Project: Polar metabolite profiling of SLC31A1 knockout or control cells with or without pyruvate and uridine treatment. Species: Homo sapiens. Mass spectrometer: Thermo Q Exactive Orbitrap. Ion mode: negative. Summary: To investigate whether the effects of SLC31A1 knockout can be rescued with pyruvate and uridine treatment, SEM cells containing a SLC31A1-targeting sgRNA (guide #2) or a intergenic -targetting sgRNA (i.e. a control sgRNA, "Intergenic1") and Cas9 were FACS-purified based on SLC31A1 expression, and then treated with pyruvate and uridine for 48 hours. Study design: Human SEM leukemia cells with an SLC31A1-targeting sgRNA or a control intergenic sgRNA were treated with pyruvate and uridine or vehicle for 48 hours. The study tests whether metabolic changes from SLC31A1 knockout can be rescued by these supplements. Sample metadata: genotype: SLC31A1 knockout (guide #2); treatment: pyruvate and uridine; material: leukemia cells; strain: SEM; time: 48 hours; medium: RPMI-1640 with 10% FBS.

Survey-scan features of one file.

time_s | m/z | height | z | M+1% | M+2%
161 | 366.058 | 8.8e4 | - | - | -
163 | 148.988 | 3.9e5 | - | - | -
163 | 148.999 | 3.6e5 | - | - | -
163 | 144.030 | 3.3e5 | - | - | -
163 | 121.983 | 2.9e5 | - | - | -
163 | 135.051 | 2.1e5 | - | - | -
163 | 222.972 | 8.5e4 | - | - | -
163 | 164.035 | 8.1e4 | - | - | -
163 | 132.929 | 8.1e4 | - | - | -
164 | 101.061 | 4.2e5 | - | - | -
164 | 533.992 | 3.5e5 | - | - | -
164 | 137.036 | 2.9e5 | - | - | -
164 | 98.025 | 2.3e5 | - | - | -
164 | 178.928 | 1.7e5 | - | - | -
164 | 148.945 | 1.7e5 | - | - | -
164 | 179.003 | 1.5e5 | - | - | -
164 | 415.008 | 1.3e5 | - | - | -
164 | 137.072 | 1.1e5 | - | - | -
164 | 139.051 | 9.5e4 | - | - | -
164 | 225.041 | 8.5e4 | - | - | -
164 | 171.066 | 8.2e4 | - | - | -
164 | 368.966 | 8.1e4 | - | - | -
164 | 122.033 | 7.8e4 | - | - | -
166 | 100.040 | 1.5e6 | - | - | -
166 | 87.009 | 4.8e5 | - | - | -
166 | 181.062 | 2.3e5 | - | - | -
166 | 135.052 | 1.5e5 | - | - | -
166 | 354.053 | 1.4e5 | - | - | -
166 | 112.988 | 1.2e5 | - | - | -
166 | 870.593 | 8.5e4 | - | - | -
166 | 72.009 | 7.6e4 | - | - | -
166 | 348.979 | 7.2e4 | - | - | -
167 | 121.029 | 9.5e5 | - | - | -
167 | 113.024 | 6.2e5 | - | - | -
167 | 224.978 | 6.0e5 | - | - | -
167 | 190.054 | 3.3e5 | - | - | -
167 | 135.062 | 2.0e5 | - | - | -
167 | 135.098 | 9.6e4 | - | - | -
167 | 176.028 | 9.1e4 | - | - | -
167 | 399.943 | 9.1e4 | - | - | -
